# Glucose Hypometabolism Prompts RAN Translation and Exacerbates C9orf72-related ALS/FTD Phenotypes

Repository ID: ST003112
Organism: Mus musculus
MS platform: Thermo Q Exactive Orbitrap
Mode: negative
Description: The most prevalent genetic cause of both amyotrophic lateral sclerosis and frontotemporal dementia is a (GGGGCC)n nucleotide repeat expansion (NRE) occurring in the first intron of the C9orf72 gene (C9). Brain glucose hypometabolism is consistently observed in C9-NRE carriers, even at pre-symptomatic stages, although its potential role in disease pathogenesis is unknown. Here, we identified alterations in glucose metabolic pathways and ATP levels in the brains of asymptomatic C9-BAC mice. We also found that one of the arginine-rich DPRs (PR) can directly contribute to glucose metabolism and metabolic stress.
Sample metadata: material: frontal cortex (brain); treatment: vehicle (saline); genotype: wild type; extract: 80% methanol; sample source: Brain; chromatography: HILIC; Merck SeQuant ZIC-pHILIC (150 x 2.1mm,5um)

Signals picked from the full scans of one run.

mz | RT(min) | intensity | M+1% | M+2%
136.965 | 14.44 | 1.8e4 | - | -
180.067 | 14.44 | 1.7e4 | - | -
288.987 | 14.46 | 7.6e4 | - | -
97.959 | 14.46 | 5.4e4 | - | -
175.937 | 14.46 | 5.3e4 | - | -
176.926 | 14.46 | 4.9e4 | - | -
218.944 | 14.46 | 4.8e4 | - | -
254.904 | 14.46 | 4.7e4 | - | -
167.504 | 14.46 | 3.9e4 | - | -
272.992 | 14.46 | 3.6e4 | - | -
304.982 | 14.46 | 2.6e4 | - | -
272.922 | 14.48 | 2.5e5 | - | -
196.923 | 14.48 | 1.8e5 | - | -
187.025 | 14.48 | 1.1e5 | - | -
272.914 | 14.48 | 5.5e4 | - | -
216.919 | 14.48 | 4.6e4 | - | -
196.932 | 14.48 | 4.3e4 | - | -
195.927 | 14.48 | 3.1e4 | - | -
357.998 | 14.48 | 2.7e4 | - | -
119.030 | 14.48 | 2.6e4 | - | -
89.046 | 14.48 | 2.3e4 | - | -
197.009 | 14.48 | 2.3e4 | - | -
149.945 | 14.48 | 2.2e4 | - | -
271.925 | 14.51 | 2.6e5 | 20 | 9
330.892 | 14.51 | 2.6e5 | 17 | 13
216.909 | 14.51 | 1.3e5 | - | -
253.914 | 14.51 | 1.2e5 | - | -
426.879 | 14.51 | 1.2e5 | 27 | 15
98.964 | 14.51 | 6.4e4 | - | -
286.971 | 14.51 | 3.7e4 | - | -
374.899 | 14.51 | 2.2e4 | - | -
118.942 | 14.51 | 2.2e4 | - | -
254.912 | 14.53 | 1.1e5 | - | -
158.009 | 14.53 | 8.1e4 | - | -
404.043 | 14.53 | 6.2e4 | - | -
178.963 | 14.53 | 4.8e4 | - | -
408.869 | 14.53 | 4.2e4 | - | -
200.945 | 14.53 | 3.8e4 | - | -
452.876 | 14.53 | 3.1e4 | - | -
238.901 | 14.53 | 2.7e4 | - | -
122.025 | 14.55 | 1.5e5 | - | -
119.040 | 14.55 | 2.7e4 | - | -
204.999 | 14.55 | 2.3e4 | - | -
119.031 | 14.57 | 3.3e4 | - | -
344.029 | 14.57 | 3.2e4 | - | -
128.031 | 14.57 | 2.6e4 | - | -
282.948 | 14.59 | 1.9e4 | - | -
246.062 | 14.62 | 6.7e4 | - | -
125.900 | 14.62 | 3.6e4 | - | -
298.024 | 14.62 | 3.1e4 | - | -
228.052 | 14.62 | 1.9e4 | - | -
202.943 | 14.64 | 5.1e4 | - | -
189.040 | 14.64 | 4.3e4 | - | -
340.931 | 14.64 | 2.4e4 | - | -
231.949 | 14.64 | 2.2e4 | - | -
293.045 | 14.66 | 2.6e5 | 11 | -
122.025 | 14.66 | 1.5e5 | - | -
276.931 | 14.66 | 4.8e4 | - | -
254.921 | 14.66 | 2.8e4 | - | -
138.964 | 14.66 | 2.4e4 | - | -
204.938 | 14.66 | 2.0e4 | - | -
206.031 | 14.66 | 1.9e4 | - | -
687.107 | 14.66 | 1.8e4 | - | -
274.057 | 14.66 | 1.8e4 | - | -
234.914 | 14.68 | 1.8e5 | - | -
336.898 | 14.68 | 8.5e4 | 22 | -
229.954 | 14.68 | 4.3e4 | - | -
408.880 | 14.68 | 2.6e4 | - | -
390.869 | 14.68 | 2.2e4 | - | -
175.946 | 14.68 | 1.8e4 | - | -
298.931 | 14.68 | 1.7e4 | - | -
330.902 | 14.71 | 1.5e5 | 15 | 10
312.891 | 14.71 | 1.2e5 | - | -
138.965 | 14.71 | 4.4e4 | - | -
203.056 | 14.71 | 2.7e4 | - | -
313.890 | 14.71 | 2.1e4 | - | -
328.058 | 14.71 | 2.0e4 | - | -
328.044 | 14.73 | 1.2e5 | 12 | -
348.912 | 14.73 | 6.0e4 | - | -
363.035 | 14.73 | 2.1e4 | - | -
143.046 | 14.73 | 2.0e4 | - | -
390.913 | 14.75 | 6.0e4 | - | -
525.019 | 14.75 | 4.1e4 | - | -
308.072 | 14.75 | 3.4e4 | - | -
128.031 | 14.75 | 2.6e4 | - | -
270.934 | 14.75 | 2.5e4 | - | -
202.072 | 14.75 | 2.2e4 | - | -
426.890 | 14.75 | 2.1e4 | - | -
79.957 | 14.75 | 1.9e4 | - | -
132.868 | 14.75 | 1.9e4 | - | -
414.876 | 14.75 | 1.8e4 | - | -
335.902 | 14.75 | 1.7e4 | - | -
139.970 | 14.77 | 4.4e4 | - | -
484.879 | 14.77 | 3.3e4 | - | -
253.924 | 14.77 | 3.3e4 | - | -
128.040 | 14.77 | 2.8e4 | - | -
407.902 | 14.77 | 2.7e4 | - | -
404.131 | 14.79 | 8.3e4 | 15 | -
200.986 | 14.79 | 3.8e4 | - | -
310.902 | 14.79 | 3.2e4 | - | -
256.950 | 14.79 | 1.9e4 | - | -
388.892 | 14.79 | 1.7e4 | - | -
358.054 | 14.82 | 2.1e5 | 11 | -
208.934 | 14.82 | 7.0e4 | - | -
210.932 | 14.82 | 2.8e4 | - | -
219.051 | 14.82 | 2.6e4 | - | -
111.045 | 14.82 | 1.7e4 | - | -
319.063 | 14.84 | 1.5e5 | 8 | -
235.953 | 14.84 | 4.2e4 | - | -
241.086 | 14.84 | 3.1e4 | - | -
528.926 | 14.84 | 2.1e4 | - | -
227.101 | 14.86 | 9.0e4 | - | -
174.992 | 14.86 | 3.9e4 | - | -
313.186 | 14.86 | 2.3e4 | - | -
163.004 | 14.86 | 1.8e4 | - | -
163.051 | 14.86 | 1.8e4 | - | -
340.923 | 14.88 | 3.6e4 | - | -
254.982 | 14.88 | 3.4e4 | - | -
124.052 | 14.88 | 2.2e4 | - | -
176.035 | 14.88 | 2.1e4 | - | -
186.077 | 14.90 | 1.8e4 | - | -
117.039 | 14.90 | 1.7e4 | - | -
191.008 | 14.92 | 1.0e5 | - | -
201.025 | 14.92 | 7.3e4 | - | -
135.031 | 14.92 | 3.7e4 | - | -
265.057 | 14.92 | 2.6e4 | - | -
191.010 | 14.95 | 2.8e5 | 7 | -
85.029 | 14.95 | 2.6e5 | - | -
191.003 | 14.95 | 4.1e4 | - | -
171.020 | 14.95 | 2.7e4 | - | -
250.986 | 14.95 | 2.5e4 | - | -
138.031 | 14.95 | 2.0e4 | - | -
310.966 | 14.95 | 1.8e4 | - | -
434.928 | 14.95 | 1.7e4 | - | -
115.040 | 14.97 | 2.1e5 | 10 | -
191.088 | 14.97 | 1.5e5 | - | -
135.045 | 14.97 | 7.5e4 | - | -
273.023 | 14.97 | 3.9e4 | - | -
159.103 | 14.97 | 2.9e4 | - | -
128.030 | 14.97 | 2.6e4 | - | -
190.659 | 14.97 | 2.5e4 | - | -
191.384 | 14.97 | 2.2e4 | - | -
111.020 | 14.99 | 2.8e5 | - | -
116.035 | 14.99 | 2.7e5 | - | -
122.025 | 14.99 | 1.8e5 | - | -
213.002 | 14.99 | 9.0e4 | - | -
137.036 | 14.99 | 8.7e4 | - | -
151.051 | 14.99 | 6.1e4 | - | -
139.015 | 14.99 | 4.8e4 | - | -
295.004 | 14.99 | 4.4e4 | - | -
185.082 | 14.99 | 3.9e4 | - | -
125.900 | 14.99 | 3.8e4 | - | -
213.026 | 14.99 | 3.7e4 | - | -
273.010 | 14.99 | 3.5e4 | - | -
332.960 | 14.99 | 2.7e4 | - | -
179.045 | 14.99 | 2.7e4 | - | -
191.000 | 14.99 | 2.7e4 | - | -
152.996 | 14.99 | 2.5e4 | - | -
190.989 | 14.99 | 2.4e4 | - | -
165.056 | 14.99 | 2.2e4 | - | -
185.118 | 14.99 | 2.1e4 | - | -
316.987 | 14.99 | 1.8e4 | - | -
310.978 | 15.01 | 4.6e4 | - | -
217.016 | 15.01 | 3.7e4 | - | -
149.024 | 15.01 | 2.9e4 | - | -
83.025 | 15.03 | 3.8e4 | - | -
164.035 | 15.03 | 3.6e4 | - | -
296.990 | 15.03 | 2.7e4 | - | -
180.030 | 15.03 | 2.5e4 | - | -
92.975 | 15.03 | 2.5e4 | - | -
112.986 | 15.05 | 2.6e5 | - | -
114.936 | 15.05 | 6.9e4 | - | -
232.988 | 15.05 | 2.3e4 | - | -
169.051 | 15.05 | 2.2e4 | - | -
432.937 | 15.05 | 1.9e4 | - | -
132.982 | 15.05 | 1.9e4 | - | -
190.950 | 15.08 | 1.6e5 | 7 | -
191.036 | 15.08 | 3.6e4 | - | -
452.946 | 15.08 | 2.5e4 | - | -
119.001 | 15.08 | 2.1e4 | - | -
157.062 | 15.08 | 2.1e4 | - | -
127.997 | 15.08 | 1.9e4 | - | -
135.020 | 15.08 | 1.9e4 | - | -
293.997 | 15.10 | 2.5e5 | - | -
191.039 | 15.10 | 2.3e4 | - | -
178.051 | 15.10 | 1.9e4 | - | -
129.039 | 15.12 | 2.3e5 | - | -
157.014 | 15.12 | 2.9e4 | - | -
89.002 | 15.12 | 2.5e4 | - | -
119.000 | 15.12 | 2.3e4 | - | -
450.948 | 15.14 | 2.0e5 | 22 | -
373.971 | 15.14 | 1.8e5 | - | -
449.952 | 15.14 | 5.2e4 | - | -
115.015 | 15.14 | 3.0e4 | - | -
376.100 | 15.14 | 2.1e4 | - | -
175.025 | 15.16 | 2.9e5 | 6 | -
75.009 | 15.16 | 2.6e5 | - | -
374.966 | 15.16 | 8.6e4 | - | -
125.900 | 15.16 | 4.2e4 | - | -
444.069 | 15.16 | 4.2e4 | - | -
121.041 | 15.16 | 2.1e4 | - | -
145.087 | 15.16 | 2.0e4 | - | -
223.025 | 15.18 | 3.1e4 | - | -
528.925 | 15.18 | 3.1e4 | - | -
484.049 | 15.23 | 1.5e5 | 18 | -
209.009 | 15.23 | 4.0e4 | - | -
112.999 | 15.25 | 2.3e5 | - | -
191.048 | 15.25 | 2.2e4 | - | -
190.952 | 15.27 | 7.9e4 | - | -
506.030 | 15.27 | 2.3e4 | - | -
260.513 | 15.29 | 6.8e4 | - | -
135.031 | 15.29 | 3.9e4 | - | -
308.507 | 15.31 | 1.3e5 | 30 | -
128.072 | 15.31 | 2.3e4 | - | -
362.084 | 15.31 | 2.2e4 | - | -
131.035 | 15.33 | 1.6e5 | 7 | 11
269.518 | 15.33 | 1.0e5 | 19 | -
119.030 | 15.33 | 3.2e4 | - | -
638.030 | 15.33 | 3.1e4 | - | -
150.056 | 15.35 | 3.4e4 | - | -
99.009 | 15.38 | 1.2e5 | - | -
318.512 | 15.38 | 3.6e4 | - | -
174.101 | 15.38 | 2.4e4 | - | -
111.020 | 15.40 | 2.8e5 | - | -
88.040 | 15.40 | 1.8e5 | 13 | -
125.900 | 15.40 | 3.7e4 | - | -
119.069 | 15.40 | 2.3e4 | - | -
135.031 | 15.42 | 3.4e4 | - | -
293.063 | 15.42 | 2.6e4 | - | -
159.985 | 15.44 | 1.2e5 | - | -
255.107 | 15.44 | 1.2e5 | - | -
131.082 | 15.44 | 9.9e4 | - | -
342.960 | 15.44 | 5.6e4 | - | -
153.056 | 15.44 | 2.1e4 | - | -
126.031 | 15.46 | 1.4e5 | - | -
271.081 | 15.46 | 3.5e4 | - | -
119.030 | 15.46 | 2.9e4 | - | -
337.111 | 15.48 | 2.9e4 | - | -
347.070 | 15.48 | 1.8e4 | - | -
158.989 | 15.50 | 2.0e4 | - | -
128.030 | 15.53 | 2.8e4 | - | -
119.000 | 15.53 | 2.3e4 | - | -
138.988 | 15.53 | 2.0e4 | - | -
338.988 | 15.55 | 9.7e4 | - | -
161.009 | 15.55 | 9.5e4 | - | -
191.092 | 15.57 | 5.5e4 | - | -
234.914 | 15.59 | 7.6e4 | - | -
337.898 | 15.59 | 2.0e4 | - | -
128.031 | 15.59 | 2.0e4 | - | -
414.876 | 15.59 | 1.7e4 | - | -
237.124 | 15.63 | 5.7e4 | - | -
158.910 | 15.63 | 2.6e4 | - | -
308.072 | 15.63 | 2.5e4 | - | -
305.045 | 15.63 | 2.2e4 | - | -
154.966 | 15.66 | 2.0e5 | - | -
348.912 | 15.66 | 3.7e4 | - | -
521.983 | 15.66 | 3.2e4 | - | -
125.900 | 15.66 | 3.1e4 | - | -
254.991 | 15.66 | 3.1e4 | - | -
192.066 | 15.66 | 2.1e4 | - | -
474.842 | 15.66 | 1.9e4 | - | -
432.126 | 15.70 | 7.7e4 | - | -
295.996 | 15.70 | 2.1e4 | - | -
335.902 | 15.70 | 2.0e4 | - | -
252.924 | 15.72 | 1.7e5 | - | -
116.983 | 15.72 | 7.8e4 | - | -
330.902 | 15.72 | 6.4e4 | 16 | -
312.891 | 15.72 | 5.4e4 | - | -
166.054 | 15.72 | 5.1e4 | - | -
240.871 | 15.74 | 3.1e4 | - | -
414.888 | 15.74 | 2.7e4 | - | -
492.865 | 15.74 | 2.4e4 | - | -
234.872 | 15.74 | 2.2e4 | - | -
412.886 | 15.77 | 2.7e4 | - | -
411.887 | 15.77 | 2.2e4 | - | -
237.871 | 15.77 | 2.2e4 | - | -
262.039 | 15.77 | 2.0e4 | - | -
318.848 | 15.77 | 2.0e4 | - | -
253.924 | 15.77 | 1.7e4 | - | -
404.131 | 15.79 | 1.6e5 | 15 | -
191.013 | 15.79 | 8.6e4 | - | -
119.001 | 15.79 | 2.1e4 | - | -
494.866 | 15.79 | 1.7e4 | - | -
223.025 | 15.81 | 3.6e4 | - | -
408.890 | 15.81 | 2.7e4 | - | -
238.870 | 15.81 | 2.4e4 | - | -
302.001 | 15.83 | 2.3e4 | - | -
406.902 | 15.85 | 2.3e5 | 20 | 10
139.007 | 15.85 | 3.6e4 | - | -
289.010 | 15.85 | 2.2e4 | - | -
484.879 | 15.88 | 6.4e4 | 33 | -
202.943 | 15.88 | 4.0e4 | - | -
229.954 | 15.88 | 3.7e4 | - | -
125.900 | 15.88 | 3.2e4 | - | -
209.030 | 15.90 | 2.8e4 | - | -
376.100 | 15.90 | 1.9e4 | - | -
138.020 | 15.92 | 1.2e5 | - | -
579.027 | 15.92 | 8.6e4 | 18 | -
390.115 | 15.92 | 6.6e4 | - | -
173.045 | 15.92 | 2.6e4 | - | -
562.857 | 15.92 | 2.2e4 | - | -
370.869 | 15.92 | 1.9e4 | - | -
262.953 | 15.94 | 4.1e4 | - | -
189.004 | 15.94 | 2.8e4 | - | -
466.869 | 15.97 | 1.9e4 | - | -
251.020 | 15.97 | 1.8e4 | - | -
125.900 | 15.99 | 3.3e4 | - | -
204.938 | 15.99 | 1.8e4 | - | -
294.029 | 16.01 | 4.1e4 | - | -
127.076 | 16.01 | 1.7e4 | - | -
128.038 | 16.03 | 5.2e4 | - | -
191.088 | 16.03 | 3.1e4 | - | -
85.029 | 16.08 | 2.4e5 | - | -
160.040 | 16.14 | 1.8e4 | - | -
191.012 | 16.17 | 3.8e4 | - | -
352.105 | 16.17 | 1.9e4 | - | -
204.034 | 16.19 | 3.6e4 | - | -
248.023 | 16.21 | 9.8e4 | - | -
191.088 | 16.23 | 2.0e4 | - | -
170.082 | 16.26 | 2.2e4 | - | -
141.011 | 16.30 | 2.4e4 | - | -
125.900 | 16.33 | 3.1e4 | - | -
310.902 | 16.35 | 6.5e4 | - | -
197.009 | 16.35 | 2.7e4 | - | -
119.000 | 16.35 | 2.1e4 | - | -
177.019 | 16.35 | 1.8e4 | - | -
119.030 | 16.37 | 2.7e4 | - | -
158.993 | 16.42 | 6.3e4 | - | -
128.030 | 16.42 | 2.5e4 | - | -
140.072 | 16.42 | 1.8e4 | - | -
208.934 | 16.44 | 2.0e5 | - | -
210.932 | 16.44 | 7.8e4 | - | -
286.912 | 16.44 | 5.9e4 | - | -
179.035 | 16.44 | 3.9e4 | - | -
246.958 | 16.44 | 1.7e4 | - | -
282.958 | 16.48 | 4.0e4 | - | -
286.974 | 16.48 | 2.1e4 | - | -
410.987 | 16.48 | 1.7e4 | - | -
141.011 | 16.51 | 2.7e4 | - | -
114.936 | 16.53 | 6.1e4 | - | -
345.015 | 16.53 | 2.9e4 | - | -
209.934 | 16.53 | 2.4e4 | - | -
173.957 | 16.55 | 1.7e5 | - | -
292.891 | 16.55 | 3.5e4 | - | -
89.028 | 16.55 | 2.4e4 | - | -
313.931 | 16.57 | 1.3e5 | - | -
234.976 | 16.57 | 3.6e4 | - | -
234.921 | 16.57 | 2.7e4 | - | -
391.908 | 16.57 | 2.4e4 | - | -
154.947 | 16.60 | 1.2e5 | - | -
292.946 | 16.60 | 7.8e4 | - | -
223.025 | 16.60 | 3.1e4 | - | -
232.925 | 16.62 | 2.3e5 | - | -
142.996 | 16.62 | 6.1e4 | - | -
237.950 | 16.62 | 2.6e4 | - | -
125.900 | 16.64 | 2.4e4 | - | -
120.035 | 16.69 | 9.5e4 | - | -
119.031 | 16.69 | 3.1e4 | - | -
116.035 | 16.71 | 2.8e5 | - | -
119.039 | 16.71 | 3.5e4 | - | -
125.044 | 16.71 | 3.2e4 | - | -
288.909 | 16.71 | 2.8e4 | - | -
181.009 | 16.73 | 8.1e4 | - | -
246.981 | 16.73 | 6.1e4 | - | -
138.031 | 16.73 | 2.4e4 | - | -
446.964 | 16.78 | 1.8e4 | - | -
263.012 | 16.80 | 5.2e4 | - | -
364.960 | 16.80 | 3.2e4 | - | -
125.900 | 16.82 | 2.8e4 | - | -
174.955 | 16.85 | 1.1e5 | - | -
143.021 | 16.85 | 3.6e4 | - | -
328.984 | 16.87 | 3.0e4 | - | -
237.004 | 16.87 | 2.7e4 | - | -
223.020 | 16.89 | 1.7e5 | - | -
116.972 | 16.89 | 4.2e4 | - | -
141.011 | 16.89 | 3.2e4 | - | -
119.031 | 16.89 | 3.1e4 | - | -
128.030 | 16.91 | 2.4e4 | - | -
125.900 | 16.91 | 2.0e4 | - | -
98.967 | 16.94 | 6.3e4 | - | -
233.978 | 16.94 | 4.9e4 | - | -
141.022 | 16.96 | 2.4e4 | - | -
616.890 | 16.96 | 1.8e4 | - | -
209.009 | 16.98 | 2.9e5 | 10 | -
387.026 | 17.03 | 3.6e4 | - | -
125.900 | 17.05 | 2.0e4 | - | -
127.004 | 17.10 | 6.8e4 | - | -
119.038 | 17.10 | 5.4e4 | - | -
141.023 | 17.10 | 3.0e4 | - | -
239.140 | 17.12 | 2.9e4 | - | -
125.900 | 17.12 | 2.4e4 | - | -
111.028 | 17.16 | 2.2e4 | - | -
109.041 | 17.19 | 1.3e5 | - | -
123.056 | 17.19 | 6.0e4 | - | -
171.066 | 17.19 | 5.4e4 | - | -
143.991 | 17.19 | 2.0e4 | - | -
302.052 | 17.21 | 2.0e5 | 15 | -
342.044 | 17.21 | 4.6e4 | - | -
236.953 | 17.21 | 3.3e4 | - | -
175.061 | 17.21 | 1.9e4 | - | -
